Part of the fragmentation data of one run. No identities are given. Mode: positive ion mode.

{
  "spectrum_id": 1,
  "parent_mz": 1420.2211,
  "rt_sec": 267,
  "msms": [[116.066, 6], [120.076, 2], [217.124, 4], [245.120, 7], [263.131, 4], [332.150, 2], [360.180, 7], [447.208, 2], [1065.169, 4], [1065.419, 6], [1065.677, 6], [1065.926, 4], [1066.177, 2], [1066.424, 2], [1381.201, 2], [1381.534, 4], [1381.860, 6], [1382.205, 6], [1382.535, 5], [1382.865, 3], [1405.224, 2], [1410.896, 2], [1413.876, 2], [1414.213, 4], [1414.552, 3], [1414.885, 4], [1415.212, 3], [1420.223, 100]]
}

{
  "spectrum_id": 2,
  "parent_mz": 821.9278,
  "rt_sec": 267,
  "msms": [[86.094, 22], [118.082, 22], [120.076, 78], [129.097, 32], [165.096, 24], [183.108, 22], [185.159, 36], [229.111, 100], [230.108, 22], [247.121, 31], [258.100, 41], [276.125, 68], [326.159, 28], [357.166, 54], [358.154, 23], [375.174, 64], [389.207, 20], [405.164, 38], [425.225, 26], [455.241, 44], [455.742, 27], [504.773, 31], [505.274, 22], [522.237, 41], [584.321, 55], [763.389, 32], [763.893, 31], [821.927, 81]]
}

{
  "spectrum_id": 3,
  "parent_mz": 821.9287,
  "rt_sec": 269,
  "msms": [[118.082, 33], [120.077, 100], [129.098, 42], [165.097, 27], [183.107, 24], [185.158, 41], [213.153, 23], [229.111, 97], [230.110, 25], [247.121, 36], [258.100, 43], [276.126, 89], [326.161, 37], [357.165, 80], [358.156, 23], [375.175, 64], [389.207, 26], [405.164, 37], [425.226, 25], [455.242, 64], [455.744, 33], [470.283, 24], [504.774, 39], [522.239, 41], [584.321, 55], [763.391, 25], [763.894, 34], [821.928, 72]]
}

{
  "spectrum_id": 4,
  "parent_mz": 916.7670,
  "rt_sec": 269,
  "msms": [[129.097, 16], [147.108, 15], [228.129, 16], [260.189, 25], [487.309, 24], [530.217, 29], [539.222, 26], [574.737, 33], [631.758, 52], [632.258, 36], [632.760, 16], [673.369, 100], [674.369, 32], [697.276, 32], [697.774, 30], [761.793, 46], [762.298, 30], [772.428, 65], [773.429, 32], [818.328, 34], [818.827, 21], [819.343, 16], [861.362, 16], [874.872, 22], [875.375, 26], [883.461, 18], [900.485, 73], [901.490, 36]]
}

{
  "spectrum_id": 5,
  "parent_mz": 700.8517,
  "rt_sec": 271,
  "msms": [[84.043, 7], [86.093, 13], [120.077, 46], [129.100, 8], [130.046, 52], [147.071, 100], [185.162, 11], [213.153, 15], [233.158, 7], [244.085, 21], [277.111, 11], [294.136, 47], [295.137, 12], [325.184, 7], [326.161, 31], [327.167, 11], [327.190, 11], [358.124, 18], [397.234, 8], [425.230, 20], [440.197, 10], [456.241, 8], [457.192, 7], [508.221, 7], [538.301, 11], [539.265, 8], [553.248, 9], [570.265, 14]]
}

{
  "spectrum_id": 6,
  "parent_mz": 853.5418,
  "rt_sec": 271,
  "msms": [[70.064, 18], [74.060, 5], [86.093, 31], [115.082, 7], [116.067, 100], [117.072, 5], [120.076, 29], [129.099, 11], [136.071, 50], [137.076, 5], [143.114, 19], [157.093, 7], [159.084, 5], [171.108, 6], [185.087, 7], [187.138, 35], [215.133, 6], [217.074, 5], [217.127, 22], [245.119, 10], [263.129, 11], [269.113, 4], [284.133, 5], [352.152, 5], [360.180, 7], [370.158, 5], [846.736, 7], [847.143, 10]]
}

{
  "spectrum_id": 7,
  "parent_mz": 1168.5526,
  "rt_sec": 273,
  "msms": [[211.100, 16], [228.127, 63], [260.188, 25], [357.165, 35], [443.175, 17], [487.308, 31], [542.240, 42], [616.345, 18], [655.319, 31], [673.366, 100], [674.370, 35], [772.432, 66], [773.433, 25], [900.484, 100], [901.486, 40], [952.415, 18], [952.916, 16], [999.548, 80], [1000.553, 45], [1009.435, 21], [1009.938, 25], [1074.952, 21], [1112.631, 44], [1113.629, 23], [1139.473, 24], [1139.975, 25], [1140.471, 20], [1168.550, 77]]
}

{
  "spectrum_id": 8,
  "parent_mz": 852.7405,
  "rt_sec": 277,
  "msms": [[70.063, 19], [86.094, 47], [115.084, 14], [116.066, 100], [120.077, 35], [129.100, 22], [136.069, 44], [143.114, 23], [187.139, 62], [237.118, 14], [263.134, 20], [286.094, 14], [850.468, 27]]
}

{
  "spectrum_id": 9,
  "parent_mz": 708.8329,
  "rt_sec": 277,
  "msms": [[118.082, 32], [120.077, 85], [165.096, 30], [183.108, 33], [183.144, 19], [199.065, 16], [216.091, 26], [226.074, 18], [229.111, 100], [230.109, 27], [241.073, 23], [244.087, 75], [247.121, 17], [258.101, 30], [276.127, 52], [326.163, 78], [328.175, 19], [357.165, 45], [358.125, 56], [375.178, 28], [397.229, 16], [405.164, 25], [425.224, 31], [440.204, 17], [455.173, 16], [522.240, 27], [538.306, 29], [683.276, 41]]
}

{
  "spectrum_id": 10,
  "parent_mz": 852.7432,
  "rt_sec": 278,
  "msms": [[84.079, 25], [86.094, 41], [116.067, 100], [117.070, 21], [120.077, 56], [129.100, 25], [136.071, 80], [143.118, 25], [157.094, 33], [173.085, 22], [245.119, 24], [850.466, 59]]
}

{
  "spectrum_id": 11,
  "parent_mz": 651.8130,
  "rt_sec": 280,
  "msms": [[84.042, 10], [101.068, 10], [120.077, 66], [145.043, 13], [165.097, 12], [183.107, 18], [183.144, 15], [199.065, 14], [211.137, 10], [226.076, 14], [229.111, 38], [230.110, 17], [241.075, 14], [244.083, 29], [258.100, 13], [276.124, 19], [323.125, 11], [326.162, 100], [327.165, 18], [341.134, 13], [357.164, 17], [397.236, 14], [405.163, 10], [425.226, 30], [426.226, 14], [538.305, 11], [551.224, 14], [569.243, 14]]
}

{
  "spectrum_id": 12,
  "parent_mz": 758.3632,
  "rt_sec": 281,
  "msms": [[118.082, 33], [120.077, 69], [165.097, 28], [183.107, 22], [197.085, 14], [214.111, 38], [229.111, 100], [230.110, 20], [233.158, 15], [244.084, 22], [247.121, 20], [258.100, 43], [259.102, 16], [276.126, 67], [326.161, 72], [343.151, 24], [357.164, 52], [358.129, 22], [375.178, 38], [405.164, 33], [425.227, 38], [440.201, 22], [457.191, 57], [505.214, 17], [522.240, 24], [538.307, 16], [635.321, 17], [667.317, 15]]
}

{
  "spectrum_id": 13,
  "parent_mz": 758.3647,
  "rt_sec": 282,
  "msms": [[101.067, 18], [118.082, 30], [120.076, 89], [165.097, 25], [183.108, 31], [214.111, 58], [229.112, 100], [230.110, 24], [233.156, 18], [244.085, 39], [247.121, 28], [258.099, 40], [276.126, 69], [326.161, 84], [327.164, 21], [328.175, 22], [343.151, 44], [357.166, 57], [358.126, 25], [375.176, 33], [389.208, 20], [405.163, 29], [425.225, 33], [440.197, 18], [457.191, 48], [505.216, 21], [522.241, 21], [538.307, 19]]
}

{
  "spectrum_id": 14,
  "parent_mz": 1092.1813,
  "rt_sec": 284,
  "msms": [[70.064, 6], [86.094, 27], [116.067, 100], [117.069, 7], [120.078, 16], [131.076, 6], [136.071, 25], [143.114, 12], [159.072, 6], [187.139, 26], [199.139, 6], [215.132, 8], [229.148, 47], [230.151, 7], [237.116, 9], [272.153, 6], [1056.670, 7], [1059.159, 6], [1059.419, 7], [1063.168, 7], [1063.424, 13], [1063.671, 11], [1063.918, 9], [1064.176, 7], [1087.425, 6], [1087.681, 8], [1087.935, 6], [1092.184, 77]]
}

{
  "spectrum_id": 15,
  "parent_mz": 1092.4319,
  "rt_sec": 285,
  "msms": [[70.064, 5], [86.094, 24], [116.067, 100], [117.069, 4], [120.077, 17], [129.098, 4], [131.077, 6], [136.071, 23], [143.114, 10], [159.071, 6], [187.138, 21], [215.131, 6], [229.147, 35], [230.150, 5], [237.115, 9], [272.153, 5], [1058.912, 5], [1059.161, 5], [1059.420, 4], [1063.167, 6], [1063.422, 8], [1063.668, 8], [1063.920, 8], [1064.174, 4], [1087.430, 6], [1087.682, 4], [1087.928, 5], [1092.433, 52]]
}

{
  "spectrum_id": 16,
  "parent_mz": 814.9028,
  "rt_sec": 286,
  "msms": [[86.094, 18], [120.076, 66], [165.097, 22], [183.107, 20], [185.158, 30], [213.151, 17], [229.111, 100], [230.112, 25], [241.074, 22], [244.086, 21], [247.121, 26], [258.100, 35], [276.125, 49], [326.161, 36], [327.194, 18], [357.165, 56], [358.124, 27], [358.152, 18], [375.177, 46], [389.206, 20], [405.163, 40], [425.226, 19], [440.199, 19], [456.228, 20], [505.215, 19], [522.238, 26], [538.307, 22], [570.271, 45]]
}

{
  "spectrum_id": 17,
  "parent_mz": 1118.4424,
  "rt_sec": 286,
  "msms": [[70.063, 5], [86.094, 24], [116.067, 100], [117.070, 6], [120.076, 14], [136.071, 25], [143.113, 7], [187.137, 20], [215.135, 6], [229.147, 42], [237.116, 6], [272.147, 5], [1097.934, 5], [1104.687, 6], [1104.930, 11], [1105.183, 7], [1105.432, 8], [1105.673, 5], [1109.932, 6], [1113.443, 6], [1113.678, 12], [1113.939, 16], [1114.183, 15], [1114.435, 13], [1114.686, 8], [1114.933, 11], [1115.176, 5], [1118.438, 19]]
}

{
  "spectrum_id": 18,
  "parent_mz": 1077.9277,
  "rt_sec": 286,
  "msms": [[70.064, 5], [86.094, 24], [116.067, 100], [117.069, 6], [120.077, 20], [129.099, 5], [136.072, 23], [143.112, 9], [171.106, 6], [177.098, 10], [187.137, 20], [205.091, 6], [215.131, 6], [229.147, 42], [230.149, 9], [237.118, 11], [272.151, 7], [1042.663, 5], [1044.914, 5], [1045.155, 5], [1048.916, 5], [1049.153, 8], [1049.411, 12], [1049.659, 6], [1073.429, 7], [1073.677, 5], [1074.180, 5], [1077.928, 68]]
}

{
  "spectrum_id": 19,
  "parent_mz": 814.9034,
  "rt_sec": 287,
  "msms": [[86.094, 18], [118.083, 23], [120.077, 100], [165.097, 26], [183.107, 26], [185.159, 31], [213.153, 26], [229.111, 98], [230.109, 23], [241.075, 17], [244.085, 35], [247.120, 30], [258.100, 43], [276.126, 71], [326.161, 47], [327.191, 27], [357.165, 52], [358.127, 37], [375.176, 47], [389.206, 18], [405.164, 32], [425.226, 31], [440.201, 19], [456.231, 24], [505.214, 17], [522.240, 30], [538.307, 24], [570.270, 54]]
}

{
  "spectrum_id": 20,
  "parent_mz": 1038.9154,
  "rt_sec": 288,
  "msms": [[86.094, 12], [116.066, 59], [117.069, 5], [120.077, 64], [121.079, 8], [129.097, 12], [136.071, 15], [143.114, 5], [177.096, 100], [178.099, 13], [187.138, 11], [205.090, 40], [206.093, 4], [229.147, 26], [230.150, 4], [234.137, 18], [237.116, 23], [257.190, 4], [260.133, 4], [265.110, 7], [288.126, 12], [306.136, 20], [362.228, 7], [451.189, 4], [1010.150, 4], [1034.159, 4], [1034.409, 4], [1038.916, 27]]
}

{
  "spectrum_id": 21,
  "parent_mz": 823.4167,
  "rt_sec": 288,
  "msms": [[86.094, 20], [116.066, 31], [118.082, 12], [120.077, 100], [121.079, 13], [136.071, 16], [165.096, 15], [176.099, 12], [183.108, 18], [185.158, 39], [213.152, 22], [229.111, 65], [230.111, 15], [244.084, 22], [247.122, 19], [258.100, 22], [276.126, 50], [326.161, 26], [327.194, 20], [357.166, 36], [358.126, 23], [375.175, 35], [405.164, 19], [425.226, 18], [456.229, 19], [522.238, 24], [538.307, 15], [570.270, 32]]
}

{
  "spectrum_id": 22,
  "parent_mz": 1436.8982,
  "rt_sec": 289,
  "msms": [[86.094, 9], [116.067, 27], [120.077, 5], [136.071, 6], [187.138, 9], [215.131, 5], [229.147, 27], [1360.519, 5], [1360.852, 6], [1361.181, 4], [1361.513, 4], [1392.539, 4], [1392.870, 4], [1393.201, 4], [1397.879, 8], [1398.212, 16], [1398.541, 18], [1398.879, 19], [1399.211, 13], [1399.545, 9], [1399.882, 6], [1400.218, 3], [1430.560, 5], [1430.889, 7], [1431.229, 6], [1431.562, 5], [1431.892, 4], [1436.897, 100]]
}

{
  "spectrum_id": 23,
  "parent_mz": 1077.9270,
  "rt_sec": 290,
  "msms": [[70.064, 5], [86.094, 25], [116.067, 100], [117.070, 6], [120.077, 18], [136.071, 25], [143.113, 8], [187.138, 19], [215.131, 6], [229.148, 34], [230.150, 4], [237.116, 9], [1042.167, 4], [1044.659, 4], [1044.909, 5], [1045.158, 5], [1048.913, 8], [1049.162, 11], [1049.411, 11], [1049.665, 10], [1049.912, 6], [1050.162, 4], [1073.176, 4], [1073.422, 7], [1073.675, 5], [1073.925, 5], [1074.172, 4], [1077.928, 84]]
}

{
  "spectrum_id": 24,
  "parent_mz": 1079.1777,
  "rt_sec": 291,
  "msms": [[70.064, 4], [86.094, 25], [116.067, 100], [117.070, 6], [120.076, 16], [136.071, 19], [143.113, 7], [187.138, 15], [215.132, 7], [229.147, 33], [230.150, 4], [237.115, 6], [1041.912, 4], [1044.656, 4], [1044.910, 5], [1048.659, 5], [1048.912, 12], [1049.163, 12], [1049.412, 11], [1049.661, 9], [1049.915, 6], [1073.177, 4], [1073.422, 6], [1073.672, 6], [1073.926, 5], [1077.427, 37], [1077.677, 81], [1079.179, 10]]
}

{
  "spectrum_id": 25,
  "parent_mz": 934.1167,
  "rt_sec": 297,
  "msms": [[70.064, 3], [86.094, 14], [116.067, 77], [117.070, 4], [120.077, 5], [129.098, 6], [130.082, 4], [136.071, 22], [137.074, 3], [143.114, 8], [147.107, 9], [173.121, 4], [187.139, 13], [192.098, 4], [193.093, 4], [201.117, 4], [215.134, 3], [217.076, 5], [229.148, 19], [237.116, 100], [238.120, 16], [260.189, 7], [265.112, 15], [266.112, 4], [286.094, 4], [305.177, 4], [352.142, 6], [934.118, 3]]
}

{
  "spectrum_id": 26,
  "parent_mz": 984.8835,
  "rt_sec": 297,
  "msms": [[86.093, 15], [116.067, 64], [120.078, 87], [129.100, 11], [130.082, 6], [136.072, 12], [143.112, 6], [147.106, 7], [177.097, 100], [178.101, 16], [187.142, 14], [205.090, 42], [229.146, 34], [237.117, 31], [265.109, 9], [288.125, 8], [306.134, 11], [441.214, 5], [952.378, 6], [980.394, 5]]
}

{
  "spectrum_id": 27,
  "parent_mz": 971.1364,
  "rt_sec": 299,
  "msms": [[70.064, 9], [86.094, 26], [103.051, 8], [116.068, 100], [117.070, 7], [120.077, 90], [121.082, 13], [136.071, 51], [143.113, 13], [159.086, 7], [176.102, 34], [177.104, 10], [186.083, 7], [187.086, 8], [187.140, 8], [203.114, 8], [221.122, 69], [222.124, 16], [229.147, 39], [231.106, 11], [237.117, 13], [249.114, 26], [250.119, 7], [260.187, 12], [265.113, 12], [272.152, 8], [394.165, 13], [971.147, 10]]
}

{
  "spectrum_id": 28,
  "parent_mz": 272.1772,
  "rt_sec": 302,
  "msms": [[83.082, 4], [95.082, 5], [107.082, 4], [109.098, 28], [121.093, 3], [123.112, 9], [125.091, 4], [135.075, 18], [137.092, 15], [139.071, 35], [149.128, 39], [151.144, 31], [167.138, 32], [175.146, 6], [177.119, 4], [191.133, 8], [193.153, 12], [195.132, 100], [196.136, 10], [199.093, 4], [255.151, 10]]
}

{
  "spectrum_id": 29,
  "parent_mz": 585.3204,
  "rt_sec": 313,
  "msms": [[99.042, 4], [102.088, 5], [115.036, 5], [123.112, 21], [124.119, 5], [159.059, 6], [202.102, 12], [216.117, 100], [217.116, 8], [242.132, 6], [324.208, 7], [371.206, 24], [372.209, 6], [585.319, 25]]
}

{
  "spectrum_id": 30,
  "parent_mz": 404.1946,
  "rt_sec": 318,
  "msms": [[83.048, 7], [91.051, 6], [93.068, 20], [103.035, 5], [105.067, 100], [106.070, 9], [111.039, 6], [119.044, 10], [121.061, 84], [122.064, 11], [129.049, 13], [147.061, 15]]
}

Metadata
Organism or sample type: Solanum tuberosum
Instrument: maXis
Study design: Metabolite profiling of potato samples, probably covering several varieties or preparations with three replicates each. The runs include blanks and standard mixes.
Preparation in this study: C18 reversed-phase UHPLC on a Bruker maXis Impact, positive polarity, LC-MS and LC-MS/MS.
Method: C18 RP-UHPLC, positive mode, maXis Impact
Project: Food potato 2018
MassIVE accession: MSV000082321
